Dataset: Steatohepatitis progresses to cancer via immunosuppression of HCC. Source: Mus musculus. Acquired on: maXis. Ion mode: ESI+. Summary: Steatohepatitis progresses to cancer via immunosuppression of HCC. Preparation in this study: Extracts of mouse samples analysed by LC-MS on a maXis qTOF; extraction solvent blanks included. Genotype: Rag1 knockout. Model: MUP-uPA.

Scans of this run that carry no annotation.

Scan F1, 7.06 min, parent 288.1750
M/Z,Rel. Int.
286.2771,999
256.2721,109
268.2704,107
226.1159,84
276.1572,68
262.1332,66
135.1209,62
247.1429,46
267.1382,46
240.2724,44

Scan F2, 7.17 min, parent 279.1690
M/Z,Rel. Int.
240.1039,999
268.1630,859
269.1655,595
215.1230,455
274.1582,433
224.1377,360
265.1571,345
147.1182,338
256.1568,316
248.1307,309

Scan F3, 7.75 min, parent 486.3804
M/Z,Rel. Int.
486.3808,999
313.2751,324
315.2585,118
85.0277,78
251.2397,72
314.2787,57
353.2699,50
161.1328,39
316.2597,32
195.1425,29

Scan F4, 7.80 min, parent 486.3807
M/Z,Rel. Int.
486.3810,999
313.2716,204
315.2512,154
483.3678,106
85.0264,69
484.3690,69
104.1038,67
184.0756,60
323.2639,60
353.2702,56

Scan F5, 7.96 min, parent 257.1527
M/Z,Rel. Int.
257.1508,999
213.0625,157
243.0520,130
132.0563,119
245.1529,119
169.1973,108
187.0288,104
174.0026,97
243.0861,93
150.0648,89

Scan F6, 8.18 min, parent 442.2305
M/Z,Rel. Int.
442.2298,999
191.0817,34
95.0848,31
276.1749,31
123.0814,30
384.8040,27
257.0818,25
427.8179,25

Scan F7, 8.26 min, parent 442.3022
M/Z,Rel. Int.
442.3021,999
337.1325,91
424.2662,82
406.3282,73
423.3344,72
296.1006,66
359.2675,61
402.6978,58
427.9211,58
372.2493,54

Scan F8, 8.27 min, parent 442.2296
M/Z,Rel. Int.
442.2275,999
422.2744,108
149.0957,97
178.8763,84
275.1481,82
198.0553,73
440.3138,73
395.7038,71
134.1041,69
389.1876,69

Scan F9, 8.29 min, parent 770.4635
M/Z,Rel. Int.
770.4606,999
752.4440,592
441.2975,533
145.0628,473
623.4086,306
753.4575,292
274.1049,261
624.4138,240
474.2954,230
445.3731,202

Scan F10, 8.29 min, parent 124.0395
M/Z,Rel. Int.
124.0395,999
80.0497,46

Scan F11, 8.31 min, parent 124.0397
M/Z,Rel. Int.
124.0399,999
80.0476,30

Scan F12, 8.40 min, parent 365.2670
M/Z,Rel. Int.
365.2644,999
363.2484,464
345.2473,128
345.3304,105
115.0579,102
207.1294,102
191.1788,97
343.2985,97
229.1616,83
307.2581,80

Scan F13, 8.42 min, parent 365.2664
M/Z,Rel. Int.
365.2713,999
363.2541,709
363.3427,156
345.1939,134
320.1828,131
154.1353,115
330.1606,100
121.1067,91
203.1367,91
346.1852,91

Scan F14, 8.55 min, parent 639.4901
M/Z,Rel. Int.
639.4890,999
357.2349,892
339.2239,669
375.2455,255
340.2270,247
321.2121,211
358.2374,136
376.2426,61
637.4137,45
341.2202,41

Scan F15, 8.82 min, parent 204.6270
M/Z,Rel. Int.
193.1170,999
131.0013,535
149.0115,277
109.1004,180
121.1009,168
180.0907,121
112.9905,117
185.0210,117
202.1115,113
107.0845,94

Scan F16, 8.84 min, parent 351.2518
M/Z,Rel. Int.
351.2523,999
333.2338,70
349.2625,56
264.1024,46
313.1917,41
211.1912,33
233.1541,32
349.1441,31
130.9992,30
184.0765,30

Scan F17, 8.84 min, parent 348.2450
M/Z,Rel. Int.
348.2411,999
329.2069,191
311.1917,175
112.0284,117
131.0027,114
223.0473,109
137.1299,84
300.7385,84
311.2563,83
184.2045,75

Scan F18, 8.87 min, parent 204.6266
M/Z,Rel. Int.
149.0125,999
193.1172,899
167.0262,430
131.0029,259
184.1125,211
121.1009,207
135.1155,207
93.0664,175
83.0838,159
186.0676,131

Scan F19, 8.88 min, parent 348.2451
M/Z,Rel. Int.
348.2420,999
329.2024,335
311.1931,208
237.2188,196
329.2762,166
230.1422,111
131.0034,102
95.0862,99
305.1593,99
238.2393,97

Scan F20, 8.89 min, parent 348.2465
M/Z,Rel. Int.
348.2457,999
311.1923,776
329.2073,325
223.0533,309
330.2661,219
346.2364,211
112.0323,207
192.9092,171
313.1114,166
346.2704,158

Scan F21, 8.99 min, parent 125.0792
M/Z,Rel. Int.
125.0827,999
115.0271,209
80.0467,153
83.0207,153

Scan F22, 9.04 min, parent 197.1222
M/Z,Rel. Int.
149.0132,999
167.0238,818
109.1038,243
131.0007,240
197.1194,229
81.0700,171
121.0968,134
139.0851,120
175.1533,116
161.1360,102

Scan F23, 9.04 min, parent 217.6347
M/Z,Rel. Int.
197.1211,999
206.1258,938
149.0139,793
131.0027,756
95.0822,323
167.0275,215
216.1322,169
81.0732,111
135.1136,111
179.1544,111

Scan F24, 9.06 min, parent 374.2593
M/Z,Rel. Int.
374.2590,999
337.2061,315
131.0013,192
149.0114,174
167.0226,78
206.1258,75
338.2137,69
81.0695,67
243.1427,64
263.2396,61

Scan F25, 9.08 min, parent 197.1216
M/Z,Rel. Int.
149.0144,999
167.0243,489
131.0006,307
109.1025,214
81.0688,203
98.9728,176
121.8893,138
148.9595,131
133.0993,93
151.0176,93

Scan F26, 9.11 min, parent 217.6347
M/Z,Rel. Int.
206.1268,999
197.1224,367
167.0242,319
149.0116,295
131.0015,244
81.0683,139
95.0826,129
185.0343,107
132.0055,95
197.8369,83

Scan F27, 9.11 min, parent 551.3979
M/Z,Rel. Int.
374.2616,999
374.7600,408
551.3986,165
337.2093,155
549.3784,137
375.2606,101
206.1248,97
319.1965,95
243.1437,90
167.0227,70

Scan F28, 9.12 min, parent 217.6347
M/Z,Rel. Int.
197.1212,999
206.1252,846
149.0133,386
131.0030,340
95.0851,213
215.1317,202
167.0234,167
123.1202,117
161.1357,89
81.0686,71

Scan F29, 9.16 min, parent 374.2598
M/Z,Rel. Int.
374.2606,999
337.2069,368
263.2385,215
149.0118,140
319.1967,83
131.0010,78
355.2134,68
337.2739,63
95.0854,59
197.1245,49

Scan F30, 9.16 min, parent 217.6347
M/Z,Rel. Int.
206.1262,999
197.1211,697
149.0140,612
131.0023,339
167.0247,250
123.1169,97
215.1317,81
95.0844,76
81.0683,73
109.1007,66

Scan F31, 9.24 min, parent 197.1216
M/Z,Rel. Int.
149.0126,999
197.1215,813
131.0036,620
167.0240,464
81.0702,212
91.0555,212
175.1428,126
95.0807,119
79.0474,111
112.9936,104

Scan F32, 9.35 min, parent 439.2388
M/Z,Rel. Int.
337.2050,999
319.1952,379
439.2427,323
437.3225,307
338.2118,208
239.1505,201
394.2336,162
421.3596,162
393.2449,139
359.3083,122

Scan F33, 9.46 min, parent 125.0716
M/Z,Rel. Int.
102.9707,999

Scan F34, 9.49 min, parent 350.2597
M/Z,Rel. Int.
350.2581,999
331.2174,441
112.0275,438
348.2545,287
223.0488,246
313.2098,230
131.0026,221
264.2748,176
348.3001,135
149.0146,120

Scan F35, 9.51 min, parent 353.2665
M/Z,Rel. Int.
353.2654,999
329.1863,165
351.2644,146
351.2264,143
329.1601,130
263.2406,124
231.7792,115
245.2453,111
208.0478,105
161.1377,102

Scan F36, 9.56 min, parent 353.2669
M/Z,Rel. Int.
353.2632,999
264.2753,405
189.0106,281
329.1617,254
81.0665,237
169.0203,134
171.0289,127
219.1489,127
331.1451,110
312.1530,103

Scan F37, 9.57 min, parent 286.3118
M/Z,Rel. Int.
286.3136,999
284.3282,163
149.1352,136
111.0860,132
275.1985,117
158.9574,105
244.2668,97
194.9313,89
231.1287,86
240.0941,82

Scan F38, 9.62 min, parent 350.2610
M/Z,Rel. Int.
350.2626,999
331.2185,268
239.2361,176
313.2128,121
332.2192,107
149.0117,104
223.0457,95
231.1462,86
112.0339,78
313.2725,69

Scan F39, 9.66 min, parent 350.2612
M/Z,Rel. Int.
350.2609,999
331.2147,286
313.2092,141
231.1479,135
239.2391,128
131.0041,111
332.2202,87
331.2931,75
240.1531,61
223.0459,54

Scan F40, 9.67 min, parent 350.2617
M/Z,Rel. Int.
350.2593,999
331.2188,406
348.2604,207
149.0133,185
313.2113,168
112.0286,153
131.0025,125
239.2407,101
97.1035,89
81.0689,84

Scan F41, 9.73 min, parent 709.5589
M/Z,Rel. Int.
353.2670,999
379.2830,838
354.2701,176
380.2858,159
363.2664,89
376.2740,37
381.2865,31

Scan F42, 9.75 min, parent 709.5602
M/Z,Rel. Int.
353.2683,999
379.2832,856
354.2727,221
380.2880,183

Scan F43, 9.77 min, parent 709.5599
M/Z,Rel. Int.
353.2672,999
379.2838,771
380.2859,196
354.2711,195
363.2651,65
541.4144,52
355.2731,43
376.2783,31

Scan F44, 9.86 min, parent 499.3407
M/Z,Rel. Int.
499.3405,999
140.0698,229
497.2896,71
221.0823,29
133.0885,26
496.4172,25
496.3902,23
497.3427,23
415.3032,22
496.3195,20

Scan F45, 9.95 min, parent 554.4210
M/Z,Rel. Int.
376.2767,999
376.7763,463
554.4224,272
339.2247,175
244.1574,124
357.2324,102
340.2263,78
377.2779,72
207.1327,53
321.2140,47

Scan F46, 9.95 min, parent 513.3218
M/Z,Rel. Int.
513.3198,999
235.0920,143
511.3399,138
234.0890,122
376.2738,67
97.1036,44
379.2766,44
339.2821,43
457.2485,43
237.0798,42

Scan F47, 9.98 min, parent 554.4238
M/Z,Rel. Int.
376.2766,999
376.7756,427
339.2219,274
554.4214,180
244.1508,135
340.2204,80
357.2281,70
377.2774,66
207.1339,49
321.2118,42

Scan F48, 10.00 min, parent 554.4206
M/Z,Rel. Int.
376.2779,999
376.7781,447
339.2242,267
554.4260,190
244.1513,146
357.2301,98
321.2081,70
340.2350,66
131.0039,62
395.2513,57

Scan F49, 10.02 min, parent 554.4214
M/Z,Rel. Int.
376.2768,999
376.7778,484
554.4178,229
339.2252,161
377.2831,95
340.2260,80
244.1516,74
357.2311,61
223.0534,51
83.0858,47

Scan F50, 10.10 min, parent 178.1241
M/Z,Rel. Int.
178.1211,999
119.0488,302
120.0559,115
101.0927,102
134.0736,95
138.0905,64
161.1089,54
136.0735,51

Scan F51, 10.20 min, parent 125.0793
M/Z,Rel. Int.
108.0143,999
98.0647,882
84.0503,705
83.0592,617
108.0423,617

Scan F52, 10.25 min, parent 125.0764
M/Z,Rel. Int.
125.0764,999
83.0606,269
80.0476,258
97.0491,236
84.9561,118

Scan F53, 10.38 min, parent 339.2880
M/Z,Rel. Int.
339.2905,999
337.2756,138
84.0803,79
337.1200,76
332.2167,71
325.2897,67
294.3626,60
169.0764,57
149.1325,48
190.0045,48

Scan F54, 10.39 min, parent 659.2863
M/Z,Rel. Int.
311.2963,999
312.2990,221
659.2856,187
265.2546,137
247.2431,131
329.3045,56
135.1176,40
149.1347,33

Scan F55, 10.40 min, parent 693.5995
M/Z,Rel. Int.
351.2865,999
365.3034,623
366.3081,171
691.5140,125
352.2928,97
691.4722,81
659.2808,72
690.4480,65
351.2210,41
367.3087,40

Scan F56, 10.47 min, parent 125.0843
M/Z,Rel. Int.
115.9682,999
108.0426,342
116.9747,287

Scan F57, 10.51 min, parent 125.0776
M/Z,Rel. Int.
84.9601,999
96.0446,588
116.9731,392
115.9650,250

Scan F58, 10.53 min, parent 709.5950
M/Z,Rel. Int.
351.2894,999
352.2921,261
381.2997,118
427.3196,65
305.2482,60
184.0755,58
353.3034,42
365.2978,42
707.4456,36
379.2857,34

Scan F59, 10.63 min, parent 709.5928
M/Z,Rel. Int.
351.2884,999
352.2907,258
349.2713,181
381.2956,113
184.0742,85
431.2746,55
350.2745,49
707.4714,38
353.2998,33
351.2391,32

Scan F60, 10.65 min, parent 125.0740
M/Z,Rel. Int.
93.0968,999
112.0405,666
83.0588,533
96.0415,488
117.9629,444
81.0491,399

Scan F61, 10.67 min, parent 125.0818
M/Z,Rel. Int.
116.9708,999
78.0337,507
96.0430,461
118.9709,461
84.9571,353

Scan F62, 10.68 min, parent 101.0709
M/Z,Rel. Int.
101.0728,999
100.0745,572

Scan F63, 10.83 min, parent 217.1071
M/Z,Rel. Int.
217.1071,999
121.1052,153
206.1225,140
157.0857,117
153.0695,103

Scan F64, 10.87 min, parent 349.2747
M/Z,Rel. Int.
349.2708,999
176.1491,151
347.2253,130
331.2107,122
180.9809,106
181.0219,102
237.0501,94
211.9451,90
289.9328,86
218.9207,82

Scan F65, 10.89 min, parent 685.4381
M/Z,Rel. Int.
685.4349,999
683.4725,74
184.0787,68
343.2296,59
333.0577,53
683.5690,53
151.1503,51
443.8487,41
525.3663,40
683.4323,38

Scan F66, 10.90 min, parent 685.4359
M/Z,Rel. Int.
685.4315,999
184.0784,170
683.4901,150
682.5073,131
303.2038,87
682.4656,83
317.2144,65
347.2760,57
590.5029,57
294.2329,54

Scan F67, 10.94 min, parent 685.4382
M/Z,Rel. Int.
685.4324,999
177.1666,68
683.4878,63
683.5536,62
345.9846,55
306.2075,52
151.1044,48
682.4374,48
332.9875,47
123.1131,43

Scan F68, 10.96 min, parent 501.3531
M/Z,Rel. Int.
501.3538,999
499.3433,399
457.3599,157
452.8033,145
207.0476,142
291.2455,142
498.3509,138
81.0724,134
439.1603,127
283.2029,119

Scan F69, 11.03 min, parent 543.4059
M/Z,Rel. Int.
541.3893,999
540.5392,477
300.2897,361
540.3745,248
541.5460,158
273.1927,145
529.4410,105
97.0743,100
163.0716,100
117.9820,95

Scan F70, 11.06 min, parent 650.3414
M/Z,Rel. Int.
186.0774,999
650.3373,986
366.1418,838
264.2715,797
204.0865,373
648.5101,303
279.0076,285
291.0062,281
422.0599,243
647.4415,237

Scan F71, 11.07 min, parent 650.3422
M/Z,Rel. Int.
650.3444,999
264.2686,698
204.0900,548
144.0655,271
647.4781,266
186.0782,263
366.1475,215
138.0543,204
279.0027,198
648.4924,166

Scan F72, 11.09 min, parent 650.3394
M/Z,Rel. Int.
650.3450,999
366.1410,515
144.0672,460
264.2673,420
204.0871,393
186.0754,356
138.0611,305
218.9802,271
648.4472,257
648.8343,210

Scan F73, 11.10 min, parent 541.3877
M/Z,Rel. Int.
541.3878,999
539.3411,400
270.2843,111
521.4186,96
300.2904,82
205.1089,78
234.0967,78
520.3870,70
262.1581,68
461.2295,66

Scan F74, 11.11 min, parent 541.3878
M/Z,Rel. Int.
541.3888,999
539.3498,207
282.2768,103
300.2881,88
538.3903,86
503.4076,77
539.2849,77
521.4360,60
409.1572,58
276.1775,56

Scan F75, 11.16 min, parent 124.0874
M/Z,Rel. Int.
124.0877,999
114.9134,17

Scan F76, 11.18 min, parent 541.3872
M/Z,Rel. Int.
541.3839,999
539.3277,145
539.3785,126
283.2879,67
300.2949,55
262.1532,53
349.2847,53
505.4248,53
538.6779,53
187.1643,48

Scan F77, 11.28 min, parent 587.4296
M/Z,Rel. Int.
587.4308,999
299.1414,998
585.4136,806
301.1581,169
584.2563,138
585.4774,94
571.4357,93
584.4059,82
549.4519,78
584.4361,78

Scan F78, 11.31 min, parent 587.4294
M/Z,Rel. Int.
587.4271,999
585.4124,682
299.1388,526
301.1566,331
584.4075,121
584.5570,92
569.4107,75
585.3103,67
585.5018,63
272.1507,55

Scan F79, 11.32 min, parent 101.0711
M/Z,Rel. Int.
101.0717,999
98.0096,59

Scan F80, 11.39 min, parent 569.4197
M/Z,Rel. Int.
569.4150,999
567.3973,664
566.5400,113
567.5552,93
548.5355,76
566.3942,75
277.1877,72
567.4698,70
186.0741,55
206.1606,54

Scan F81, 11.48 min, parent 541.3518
M/Z,Rel. Int.
541.3527,999
234.0878,139
539.3734,75
235.0965,49
300.2920,22
290.1917,14
538.3089,13
538.5266,12
485.2945,11
515.7889,10

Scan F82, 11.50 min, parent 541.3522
M/Z,Rel. Int.
541.3508,999
234.0886,104
539.3696,70
235.0955,22
175.0791,21
538.3079,16
262.1634,15
234.0594,15
485.2823,14
538.3473,12

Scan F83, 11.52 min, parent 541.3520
M/Z,Rel. Int.
541.3511,999
234.0867,281
235.0943,73
175.0762,31
300.2927,18
539.3842,18
264.2693,16
283.2871,16
521.4626,14
282.2838,14

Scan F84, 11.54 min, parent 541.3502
M/Z,Rel. Int.
541.3521,999
234.0864,204
235.0924,107
539.3904,43
538.3152,29
308.2668,24
235.1314,21
203.1477,20
518.8241,20
539.3311,16

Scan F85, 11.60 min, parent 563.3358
M/Z,Rel. Int.
563.3377,999
561.4117,352
560.3893,118
560.4639,108
561.4921,78
264.2679,72
560.5172,68
234.0880,56
307.2607,49
547.4403,46

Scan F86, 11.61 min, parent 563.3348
M/Z,Rel. Int.
563.3385,999
561.4166,260
560.4027,209
561.4845,187
433.3342,79
543.4827,75
264.2732,70
544.4767,70
113.8974,52
145.1010,51

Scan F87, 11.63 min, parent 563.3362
M/Z,Rel. Int.
563.3372,999
561.5005,415
561.4147,241
560.4742,191
264.2745,178
560.4086,145
560.5169,86
310.3183,80
561.3730,77
387.3388,72

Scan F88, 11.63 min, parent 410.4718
M/Z,Rel. Int.
410.4753,999
109.1007,300
127.1133,83
333.3383,53
391.2985,51
243.1202,49
238.9067,47
340.8734,47
366.9980,47
195.1178,45

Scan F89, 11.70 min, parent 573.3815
M/Z,Rel. Int.
101.0716,999
571.4318,434
570.4211,162
571.3892,100
265.2219,90
334.2383,79
121.1006,72
204.0921,68
303.2303,64
557.4500,62

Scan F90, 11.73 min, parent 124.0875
M/Z,Rel. Int.
124.0871,999
115.9637,19

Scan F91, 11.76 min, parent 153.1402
M/Z,Rel. Int.
153.1398,999
135.0675,62

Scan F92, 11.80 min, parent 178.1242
M/Z,Rel. Int.
178.1277,999
119.0524,101
147.0796,98
162.0650,91
91.0539,85
153.9350,72
122.0547,69
147.1344,55

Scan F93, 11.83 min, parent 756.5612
M/Z,Rel. Int.
756.5621,999
184.0754,604
429.1995,44
754.5375,34
185.0775,27
753.4709,25
184.0151,24
753.7885,22
753.5389,21
297.1773,19

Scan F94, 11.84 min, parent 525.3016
M/Z,Rel. Int.
525.3030,999
469.2339,101
233.0594,99
485.3797,51
485.3506,47
522.5967,45
216.0161,38
139.0769,34
201.1053,31
470.2425,30

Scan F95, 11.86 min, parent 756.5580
M/Z,Rel. Int.
184.0748,999
756.5579,922
185.0777,55
754.5691,54
753.5154,40
754.5247,37
753.4322,33
124.9992,30

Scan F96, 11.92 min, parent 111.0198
M/Z,Rel. Int.
97.0093,999
106.0156,639
98.0067,325
100.0151,192
109.0208,180
88.0081,132
79.0003,123
108.9969,107
99.0078,98
106.0360,95

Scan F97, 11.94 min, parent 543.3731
M/Z,Rel. Int.
543.3651,999
541.3912,424
191.1068,63
540.3776,57
541.4504,44
283.2785,36
234.0908,35
307.1488,35
233.1915,32
443.3367,30

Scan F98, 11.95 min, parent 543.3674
M/Z,Rel. Int.
543.3705,999
541.3873,393
191.1050,73
485.3607,35
290.1912,34
234.0885,33
175.0849,28
83.0627,28
219.1003,27
184.8922,27

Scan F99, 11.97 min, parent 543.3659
M/Z,Rel. Int.
543.3729,999
541.3909,715
234.0867,64
219.1056,42
290.1893,42
416.9793,38
119.0474,37
541.2967,34
476.1709,33
291.1915,32

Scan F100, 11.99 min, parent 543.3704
M/Z,Rel. Int.
543.3709,999
541.3852,675
541.4616,85
290.1920,74
235.0939,69
540.5258,68
233.0799,57
121.0968,56
527.3823,53
191.1015,51
